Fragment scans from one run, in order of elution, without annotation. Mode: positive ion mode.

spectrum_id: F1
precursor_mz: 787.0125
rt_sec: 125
{473.2651, 20};{510.3566, 9};
{532.3351, 100};{533.3335, 5};
{787.0072, 36}
$$$$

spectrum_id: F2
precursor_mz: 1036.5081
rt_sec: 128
{397.2015, 6};{506.3586, 12};
{531.2726, 100};{548.2989, 49};
{1036.5105, 56}
$$$$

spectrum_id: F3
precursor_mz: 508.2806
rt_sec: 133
{104.1068, 25};{184.0739, 12};
{323.0335, 7};{367.2849, 18};
{378.0950, 14};{379.0967, 27};
{435.1614, 18};{447.2245, 35};
{491.2235, 56};{508.2774, 100}
$$$$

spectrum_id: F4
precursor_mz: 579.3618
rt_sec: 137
{301.1409, 100};{301.2104, 32};
{579.3608, 24}
$$$$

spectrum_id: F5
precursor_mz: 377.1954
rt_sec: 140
{217.0537, 4};{256.9634, 27};
{261.0418, 4};{295.1944, 68};
{313.2097, 3};{317.1814, 10};
{336.2220, 8};{377.1968, 100}
$$$$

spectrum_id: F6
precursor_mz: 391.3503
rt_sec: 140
{59.0627, 4};{149.0232, 100};
{167.0335, 14};{279.1599, 7};
{391.3528, 10}
$$$$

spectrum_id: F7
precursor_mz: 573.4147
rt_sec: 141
{261.0381, 2};{301.1357, 4};
{316.9135, 3};{453.1840, 48};
{453.2258, 3};{469.1252, 2};
{513.1286, 5};{513.1806, 2};
{513.2361, 7};{573.4106, 100}
$$$$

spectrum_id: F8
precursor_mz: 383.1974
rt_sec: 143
{83.0504, 2};{119.0852, 9};
{147.0781, 2};{147.1152, 2};
{211.0492, 2};{301.1411, 44};
{301.2089, 7};{323.1765, 4};
{323.2279, 3};{383.2012, 100}
$$$$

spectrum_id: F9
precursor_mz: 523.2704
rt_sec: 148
{59.0618, 11};{184.0690, 3};
{184.0839, 2};{331.1454, 4};
{403.2151, 12};{463.2191, 3};
{465.3642, 1};{505.3669, 2};
{506.2255, 1};{523.2722, 100}
$$$$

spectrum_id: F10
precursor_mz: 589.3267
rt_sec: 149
{59.0626, 10};{311.2590, 1};
{371.1807, 1};{459.2997, 1};
{529.2132, 1};{571.3666, 1};
{589.3270, 100}
$$$$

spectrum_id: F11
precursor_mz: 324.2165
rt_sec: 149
{149.0233, 68};{205.0889, 25};
{279.0899, 6};{279.1591, 54};
{324.2188, 100}
$$$$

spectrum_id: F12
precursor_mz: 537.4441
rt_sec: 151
{59.0633, 7};{102.1243, 1};
{147.0658, 2};{259.0999, 3};
{301.2520, 3};{436.3920, 7};
{479.2083, 8};{506.3479, 3};
{520.1401, 3};{537.4478, 100}
$$$$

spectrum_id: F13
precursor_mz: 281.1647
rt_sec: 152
{123.0314, 5};{149.0230, 58};
{150.0256, 85};{151.0275, 100};
{205.0843, 7};{206.0893, 12};
{207.0908, 22};{281.1655, 30}
$$$$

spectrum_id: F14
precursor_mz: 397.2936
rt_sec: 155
{70.0661, 2};{119.0846, 13};
{133.0648, 2};{135.0802, 2};
{263.1260, 5};{309.2929, 2};
{311.3141, 3};{315.2220, 2};
{354.3546, 6};{397.2896, 100}
$$$$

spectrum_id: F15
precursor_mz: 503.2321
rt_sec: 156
{59.0670, 5};{88.1094, 5};
{89.1133, 5};{147.0206, 15};
{321.0289, 39};{377.0914, 100};
{433.1504, 35}
$$$$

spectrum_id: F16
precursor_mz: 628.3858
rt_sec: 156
{133.0921, 6};{341.2961, 6};
{544.3336, 43};{546.3418, 13};
{546.3640, 6};{574.3378, 7};
{592.3672, 15};{610.3560, 9};
{611.4943, 7};{628.3764, 100}
$$$$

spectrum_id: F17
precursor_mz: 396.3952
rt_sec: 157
{70.0665, 8};{84.0789, 1};
{295.1959, 6};{308.2812, 1};
{308.2977, 7};{310.3112, 11};
{339.3394, 7};{353.3528, 29};
{379.2947, 2};{396.3948, 100}
$$$$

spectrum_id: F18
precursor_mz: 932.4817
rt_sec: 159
{581.2373, 10};{637.3054, 100};
{654.3325, 56};{932.4788, 17}
$$$$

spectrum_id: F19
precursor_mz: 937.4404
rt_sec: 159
{301.1409, 36};{659.2863, 85};
{937.4372, 100}
$$$$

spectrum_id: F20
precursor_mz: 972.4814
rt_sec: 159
{581.2444, 13};{637.3046, 100};
{638.3085, 9};{654.3309, 37};
{972.4818, 36}
$$$$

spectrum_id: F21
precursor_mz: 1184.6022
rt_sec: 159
{397.2007, 5};{531.2753, 100};
{548.2999, 17};{637.3082, 5};
{1184.6045, 62}
$$$$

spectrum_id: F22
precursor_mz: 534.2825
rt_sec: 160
{119.0828, 16};{120.0894, 13};
{121.0914, 3};{133.0663, 6};
{393.3330, 16};{399.2074, 4};
{400.2120, 9};{474.2143, 4};
{517.3162, 5};{534.2803, 100}
$$$$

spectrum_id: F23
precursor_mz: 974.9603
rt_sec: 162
{581.2413, 11};{637.3030, 100};
{638.3074, 13};{639.3143, 5};
{654.3295, 24};{659.2851, 73};
{660.2910, 5};{966.4442, 5};
{974.9576, 97}
$$$$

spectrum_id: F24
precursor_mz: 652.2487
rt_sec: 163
{581.2554, 6};{635.2916, 100};
{637.2990, 5};{643.3253, 5};
{644.3340, 6};{652.2526, 6}
$$$$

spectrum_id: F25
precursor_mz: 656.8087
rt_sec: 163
{527.1873, 7};{581.2372, 19};
{582.2501, 8};{583.2475, 33};
{637.3068, 54};{639.3118, 100};
{640.3149, 9};{654.3325, 8};
{656.8060, 24}
$$$$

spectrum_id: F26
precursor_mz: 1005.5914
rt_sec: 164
{369.2973, 100};{735.2709, 4};
{945.5060, 33};{1005.5925, 51}
$$$$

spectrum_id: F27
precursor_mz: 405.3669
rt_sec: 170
{59.0623, 76};{102.1282, 9};
{127.1074, 3};{149.0296, 11};
{238.9156, 14};{251.0517, 5};
{298.0868, 5};{405.3636, 100}
$$$$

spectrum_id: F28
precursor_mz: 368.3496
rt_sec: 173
{88.1132, 16};{89.1142, 9};
{309.2795, 49};{368.3534, 100}
$$$$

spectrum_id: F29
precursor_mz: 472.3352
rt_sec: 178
{161.0177, 12};{349.3202, 9};
{401.3631, 3};{411.2721, 14};
{429.2954, 73};{437.3625, 3};
{472.3372, 100}
$$$$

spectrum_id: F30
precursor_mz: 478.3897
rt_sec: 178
{88.1130, 81};{167.9978, 6};
{281.0468, 4};{297.0790, 5};
{443.3245, 12};{478.3920, 100}
$$$$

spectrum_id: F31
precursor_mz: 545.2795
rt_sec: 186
{183.0410, 12};{229.0018, 30};
{379.1055, 7};{435.1674, 100};
{545.2814, 57}
$$$$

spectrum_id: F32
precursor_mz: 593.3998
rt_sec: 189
{59.0624, 9};{251.0437, 18};
{307.1102, 32};{363.1703, 100};
{419.2288, 52};{475.2931, 49};
{533.2217, 5};{576.3285, 4}
$$$$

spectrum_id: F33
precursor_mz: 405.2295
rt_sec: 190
{323.2230, 51};{345.2147, 5};
{346.3055, 3};{347.2253, 2};
{364.2433, 3};{364.2628, 3};
{405.2318, 100}
$$$$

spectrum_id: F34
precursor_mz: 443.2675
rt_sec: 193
{309.2104, 54};{323.2259, 100};
{341.2358, 5};{383.2492, 27};
{443.2623, 87}
$$$$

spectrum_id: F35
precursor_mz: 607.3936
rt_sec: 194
{301.1395, 95};{323.2277, 75};
{329.2413, 53};{547.2508, 5};
{607.3918, 100}
$$$$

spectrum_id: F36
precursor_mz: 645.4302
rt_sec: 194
{301.0808, 5};{301.1401, 100};
{367.2869, 12}
$$$$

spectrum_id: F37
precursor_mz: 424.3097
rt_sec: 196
{323.2241, 100};{341.2307, 4};
{364.2512, 6};{383.2459, 14}
$$$$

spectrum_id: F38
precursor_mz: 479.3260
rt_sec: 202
{59.0626, 21};{88.1126, 49};
{89.1160, 11};{479.3243, 100}
$$$$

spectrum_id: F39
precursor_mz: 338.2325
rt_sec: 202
{59.0629, 100};{60.0648, 22};
{60.0832, 19};{111.1166, 5};
{280.0967, 8};{321.2823, 6}
$$$$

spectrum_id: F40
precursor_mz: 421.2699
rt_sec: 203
{113.0012, 23};{143.1522, 7};
{169.0257, 100};{256.9976, 15};
{338.9622, 16};{339.2301, 6};
{385.3362, 7};{386.3357, 65};
{403.3399, 21};{404.3508, 34}
$$$$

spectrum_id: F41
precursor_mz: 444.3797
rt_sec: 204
{59.0626, 21};{315.2454, 3};
{323.2294, 4};{324.2303, 14};
{377.3382, 3};{384.2521, 3};
{384.2740, 3};{409.3210, 3};
{427.3726, 7};{444.3785, 100}
$$$$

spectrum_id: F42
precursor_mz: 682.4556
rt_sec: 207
{59.0617, 7};{353.1857, 6};
{531.2729, 7};{581.2800, 13};
{637.3424, 100};{665.3308, 10};
{682.4525, 95}
$$$$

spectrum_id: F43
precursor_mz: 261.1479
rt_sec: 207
{98.9753, 100};{99.9783, 21};
{102.1311, 11};{139.9971, 9};
{140.0065, 9};{141.0063, 23};
{158.9981, 27};{159.0328, 35};
{159.9955, 37};{160.0370, 40}
$$$$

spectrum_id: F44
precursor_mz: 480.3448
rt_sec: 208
{88.1124, 40};{89.1147, 14};
{167.9909, 10};{308.3294, 14};
{326.3416, 8};{339.2883, 20};
{462.2444, 7};{462.3306, 6};
{463.3864, 8};{480.3447, 100}
$$$$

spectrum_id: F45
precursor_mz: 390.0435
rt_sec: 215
{149.0215, 31};{167.0371, 21};
{223.2085, 57};{348.9821, 21};
{349.0591, 44};{355.2898, 100};
{373.1794, 21};{373.2890, 19};
{373.3026, 26};{373.3287, 52}
$$$$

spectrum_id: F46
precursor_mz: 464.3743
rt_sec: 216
{74.0971, 27};{125.0000, 2};
{165.0898, 23};{184.0712, 2};
{341.0202, 4};{423.3228, 2};
{429.0888, 9};{429.3739, 22};
{447.1031, 3};{464.3795, 100}
$$$$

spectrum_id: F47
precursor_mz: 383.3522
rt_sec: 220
{67.0555, 4};{81.0708, 7};
{109.1011, 47};{127.1110, 8};
{301.1402, 100};{323.2313, 9};
{365.3431, 16}
$$$$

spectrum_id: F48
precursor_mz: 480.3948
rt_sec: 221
{88.1133, 55};{89.1168, 24};
{90.1174, 4};{167.9935, 19};
{339.2877, 25};{339.3118, 3};
{462.2580, 13};{462.2890, 4};
{463.3835, 5};{480.3978, 100}
$$$$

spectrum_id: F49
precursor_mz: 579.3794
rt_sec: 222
{301.1415, 100}
$$$$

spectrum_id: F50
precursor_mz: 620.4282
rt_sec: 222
{155.1047, 4};{184.0695, 4};
{229.1397, 20};{294.3126, 3};
{392.2925, 13};{479.3918, 2};
{479.4147, 7};{555.2715, 2};
{602.4243, 10};{620.4283, 100}
$$$$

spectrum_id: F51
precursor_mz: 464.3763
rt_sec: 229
{74.0976, 17};{125.0010, 2};
{165.0890, 2};{184.0723, 3};
{423.3222, 15};{429.3755, 2};
{447.2887, 3};{447.3289, 1};
{447.3860, 1};{464.3817, 100}
$$$$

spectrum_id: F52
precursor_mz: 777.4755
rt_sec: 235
{179.1066, 9};{219.1733, 44};
{524.2734, 21};{592.5253, 5};
{605.5582, 5};{648.3297, 39};
{662.6082, 6};{704.3826, 17};
{742.4454, 8};{777.4840, 100}
$$$$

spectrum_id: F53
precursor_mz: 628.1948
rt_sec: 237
{223.0623, 22};{266.9992, 14};
{281.0491, 15};{297.0831, 7};
{341.0175, 15};{355.0692, 75};
{371.0990, 100};{429.0887, 13};
{445.1184, 25};{628.1951, 80}
$$$$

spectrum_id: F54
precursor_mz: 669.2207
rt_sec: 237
{59.0617, 13};{219.1740, 9};
{279.0946, 5};{279.1928, 2};
{413.2721, 4};{596.3616, 2};
{606.8632, 2};{606.9163, 2};
{652.3204, 3};{669.2194, 100}
$$$$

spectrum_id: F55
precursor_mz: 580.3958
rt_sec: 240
{119.0853, 9};{184.0699, 7};
{301.1391, 93};{302.1423, 100};
{563.3745, 32}
$$$$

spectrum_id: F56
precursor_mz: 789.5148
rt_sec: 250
{184.0723, 6};{185.0737, 1};
{219.1731, 1};{399.1996, 1};
{603.5157, 1};{603.5483, 1};
{604.5320, 18};{729.3257, 1};
{789.5207, 100}
$$$$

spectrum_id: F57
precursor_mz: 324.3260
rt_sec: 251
{149.0226, 40};{205.0849, 15};
{279.0935, 3};{279.1582, 34};
{324.3252, 100}
$$$$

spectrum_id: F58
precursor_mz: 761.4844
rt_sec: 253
{179.1071, 2};{184.0722, 34};
{185.0736, 5};{219.1736, 48};
{632.3044, 2};{744.4534, 9};
{759.1620, 5};{761.4842, 100}
$$$$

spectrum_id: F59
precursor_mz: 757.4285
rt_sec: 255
{59.0635, 2};{184.0715, 2};
{367.1768, 2};{367.2430, 3};
{413.2661, 3};{415.2727, 1};
{697.4504, 2};{698.4642, 1};
{755.1432, 1};{757.4305, 100}
$$$$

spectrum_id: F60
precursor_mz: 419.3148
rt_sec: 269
{57.0716, 3};{71.0869, 10};
{85.1017, 6};{127.1467, 8};
{149.0220, 45};{167.0325, 4};
{275.1643, 13};{293.1720, 9};
{402.3497, 3};{419.3181, 100}
$$$$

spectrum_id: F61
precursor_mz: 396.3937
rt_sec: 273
{59.0628, 79};{118.1253, 4};
{351.3624, 4};{378.1164, 4};
{396.3924, 100}
$$$$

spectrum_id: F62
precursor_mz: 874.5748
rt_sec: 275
{575.5092, 6};{689.6429, 72};
{874.5682, 100}
$$$$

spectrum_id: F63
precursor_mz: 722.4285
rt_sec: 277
{102.1278, 22};{509.1836, 1};
{621.3074, 18};{722.4285, 100}
$$$$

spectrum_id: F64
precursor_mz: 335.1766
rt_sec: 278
{149.0246, 6};{215.1400, 4};
{223.0483, 11};{243.1728, 19};
{269.1873, 6};{271.2104, 21};
{279.1151, 13};{281.1286, 5};
{283.1415, 9};{335.1770, 100}
$$$$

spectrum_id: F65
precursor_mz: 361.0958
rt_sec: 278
{159.0795, 4};{205.0337, 8};
{215.1454, 8};{223.0532, 13};
{229.0021, 4};{240.9870, 4};
{279.1204, 5};{301.1417, 25};
{305.0342, 22};{361.0974, 100}
$$$$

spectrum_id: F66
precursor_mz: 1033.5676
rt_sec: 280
{413.2661, 34};{643.2925, 61};
{1033.5720, 100}
$$$$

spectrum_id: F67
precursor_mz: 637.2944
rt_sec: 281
{335.1919, 6};{479.0688, 5};
{509.1772, 30};{565.2342, 8};
{565.2528, 25};{581.0967, 30};
{581.2501, 23};{621.3110, 100};
{637.2940, 49}
$$$$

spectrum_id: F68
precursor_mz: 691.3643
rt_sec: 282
{71.0616, 17};{301.1396, 10};
{340.3031, 2};{413.2629, 24};
{413.2972, 2};{576.4951, 7};
{576.5214, 2};{640.7784, 2};
{643.3076, 2};{691.3677, 100}
$$$$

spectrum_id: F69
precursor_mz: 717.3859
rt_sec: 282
{97.0760, 29};{184.0717, 7};
{602.5234, 5};{602.5505, 3};
{622.3195, 2};{643.2847, 4};
{644.2654, 2};{644.2944, 21};
{659.2520, 3};{717.3779, 100}
$$$$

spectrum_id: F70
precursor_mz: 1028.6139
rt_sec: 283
{565.2480, 7};{621.3098, 100};
{638.3356, 44};{1028.6122, 21}
$$$$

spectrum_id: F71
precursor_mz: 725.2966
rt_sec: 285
{623.3160, 5};{624.3212, 10};
{643.2917, 100};{684.2375, 14};
{725.2919, 58}
$$$$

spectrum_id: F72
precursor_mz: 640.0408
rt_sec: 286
{336.1809, 5};{454.1256, 6};
{455.1295, 5};{509.1849, 6};
{510.1888, 22};{511.1923, 21};
{566.2515, 14};{567.2543, 22};
{622.3135, 39};{623.3160, 100}
$$$$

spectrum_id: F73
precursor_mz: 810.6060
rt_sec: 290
{355.2632, 4};{373.2748, 5};
{391.2834, 7};{517.3163, 6};
{535.3267, 10};{625.5203, 4};
{631.5328, 3};{775.5682, 8};
{793.5823, 14};{810.5983, 100}
$$$$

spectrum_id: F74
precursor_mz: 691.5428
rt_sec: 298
{184.0727, 14};{301.1404, 31};
{413.2661, 100};{691.5369, 64}
$$$$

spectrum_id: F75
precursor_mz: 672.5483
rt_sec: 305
{307.2502, 4};{386.2915, 5};
{387.3075, 8};{414.3062, 7};
{432.3154, 15};{520.3698, 10};
{521.3767, 8};{521.3932, 6};
{655.4464, 39};{672.5560, 100}
$$$$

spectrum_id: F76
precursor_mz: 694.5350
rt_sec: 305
{59.0620, 2};{74.0982, 5};
{302.1472, 2};{414.2808, 6};
{415.2715, 4};{579.5339, 43};
{579.5624, 6};{621.3087, 2};
{694.5425, 100}
$$$$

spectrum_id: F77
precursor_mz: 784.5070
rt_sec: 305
{599.5024, 100};{784.5081, 100}
$$$$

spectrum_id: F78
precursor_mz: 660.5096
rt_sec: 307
{184.0720, 100};{519.4348, 5};
{643.4370, 4};{660.5075, 83}
$$$$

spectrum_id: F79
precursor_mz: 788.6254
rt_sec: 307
{184.0725, 9};{262.2548, 2};
{599.5057, 4};{603.5353, 17};
{608.5652, 1};{708.5726, 14};
{728.4150, 2};{770.4951, 1};
{770.6083, 5};{788.6140, 100}
$$$$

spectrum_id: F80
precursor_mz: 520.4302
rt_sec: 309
{88.1125, 47};{130.1559, 3};
{155.1195, 6};{443.2711, 4};
{503.2278, 4};{503.3031, 10};
{503.3232, 3};{520.4318, 100}
$$$$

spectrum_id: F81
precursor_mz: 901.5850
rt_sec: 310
{623.5032, 15};{624.5062, 100};
{884.5408, 21}
$$$$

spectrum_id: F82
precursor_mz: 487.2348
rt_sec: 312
{59.0597, 5};{97.0719, 6};
{147.0233, 12};{301.1278, 7};
{331.0752, 5};{361.0999, 13};
{417.1531, 100};{470.3594, 5};
{470.3953, 5};{487.2336, 62}
$$$$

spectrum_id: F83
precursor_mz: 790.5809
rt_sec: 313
{184.0715, 4};{337.2724, 57};
{339.2873, 64};{406.3650, 6};
{605.5495, 100};{610.5806, 4};
{755.5211, 9};{773.5312, 33}
$$$$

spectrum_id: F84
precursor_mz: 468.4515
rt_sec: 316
{59.0620, 38};{133.0851, 5};
{283.1740, 22};{433.3455, 5};
{450.4044, 12};{451.3334, 7};
{451.3849, 8};{451.4281, 19};
{451.4589, 5};{468.4486, 100}
$$$$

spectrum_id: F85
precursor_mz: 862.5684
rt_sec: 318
{575.4988, 39};{602.5028, 61};
{602.5332, 100};{677.5273, 41};
{677.5574, 34};{677.6101, 71};
{775.4825, 90};{804.5356, 57};
{844.6024, 66};{845.5684, 45}
$$$$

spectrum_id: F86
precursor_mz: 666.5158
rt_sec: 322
{184.0726, 4};{590.4498, 4};
{608.4646, 100};{621.3456, 76};
{666.5173, 19}
$$$$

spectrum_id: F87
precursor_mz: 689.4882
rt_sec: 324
{184.0703, 3};{269.2578, 3};
{514.4003, 2};{572.3811, 3};
{587.1658, 4};{621.3461, 9};
{631.4349, 4};{631.4675, 2};
{678.5029, 6};{689.4952, 100}
$$$$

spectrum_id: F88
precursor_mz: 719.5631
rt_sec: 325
{184.0722, 17};{282.2777, 6};
{283.2803, 4};{309.2983, 1};
{441.2939, 2};{578.5219, 3};
{604.5186, 1};{604.5487, 6};
{701.5341, 5};{719.5639, 100}
$$$$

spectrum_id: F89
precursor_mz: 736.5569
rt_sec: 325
{184.0723, 15};{595.4677, 8};
{678.5059, 100}
$$$$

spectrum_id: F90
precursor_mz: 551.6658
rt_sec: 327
{59.0608, 13};{151.1448, 3};
{439.1702, 2};{469.3165, 3};
{469.3471, 5};{533.4696, 1};
{533.5087, 1};{551.6683, 100}
$$$$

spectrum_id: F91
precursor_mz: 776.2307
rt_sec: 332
{281.0516, 8};{341.0185, 11};
{355.0675, 19};{371.1001, 25};
{429.0858, 11};{445.1083, 7};
{445.1284, 6};{503.0975, 12};
{741.1902, 12};{776.2284, 100}
$$$$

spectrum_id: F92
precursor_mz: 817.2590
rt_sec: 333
{59.0627, 5};{179.1064, 18};
{219.1751, 39};{470.2284, 8};
{582.3513, 7};{636.5922, 5};
{800.5320, 38};{806.4885, 14};
{806.5193, 16};{817.2566, 100}
$$$$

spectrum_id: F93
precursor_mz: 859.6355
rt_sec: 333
{219.1735, 11};{413.2639, 100};
{469.3347, 44};{652.5432, 9};
{673.5114, 15};{674.5206, 48};
{674.6000, 11};{801.5065, 9};
{801.5384, 11};{822.4879, 14}
$$$$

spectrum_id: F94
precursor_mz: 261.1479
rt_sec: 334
{98.9752, 100};{99.9792, 23};
{141.0043, 13};{158.9954, 18};
{159.0328, 18};{160.0302, 14};
{201.0600, 15};{201.1311, 20};
{219.0854, 11};{226.1207, 11}
$$$$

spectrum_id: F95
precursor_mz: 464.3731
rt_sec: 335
{74.0980, 32};{149.0201, 11};
{264.2698, 23};{307.1993, 11};
{417.3195, 10};{429.3517, 14};
{429.3819, 31};{447.3494, 42};
{447.3806, 13};{464.3762, 100}
$$$$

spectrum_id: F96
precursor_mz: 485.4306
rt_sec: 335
{59.0620, 31};{256.2640, 4};
{318.2786, 1};{450.3983, 2};
{450.4552, 4};{467.3407, 2};
{485.4298, 100}
$$$$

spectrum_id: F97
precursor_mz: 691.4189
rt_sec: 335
{184.0720, 43};{185.0757, 13};
{186.0795, 6};{301.1402, 33};
{413.2664, 100};{691.4188, 60}
$$$$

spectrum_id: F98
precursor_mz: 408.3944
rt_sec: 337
{113.1320, 4};{149.0217, 92};
{167.0322, 14};{261.1479, 4};
{279.1580, 13};{320.2952, 23};
{334.3151, 4};{391.2841, 77};
{391.3717, 15};{408.3930, 100}
$$$$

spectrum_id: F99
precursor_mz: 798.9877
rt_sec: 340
{264.2711, 15};{391.2851, 54};
{613.5168, 100};{614.5159, 46};
{615.4634, 20};{618.5857, 31};
{636.5829, 15};{739.4857, 11};
{741.5401, 22};{780.6373, 42}
$$$$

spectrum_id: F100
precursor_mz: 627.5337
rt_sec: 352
{203.1782, 2};{267.2663, 1};
{269.2246, 1};{341.3046, 18};
{395.3145, 1};{420.3827, 2};
{497.4129, 15};{609.4644, 7};
{625.5354, 1};{627.5327, 100}
$$$$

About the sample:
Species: Mus musculus
Material: sciatic nerve
Time: 24 weeks of age
Strain: C57BL/6
Treatment: high-fat diet plus streptozotocin
Project: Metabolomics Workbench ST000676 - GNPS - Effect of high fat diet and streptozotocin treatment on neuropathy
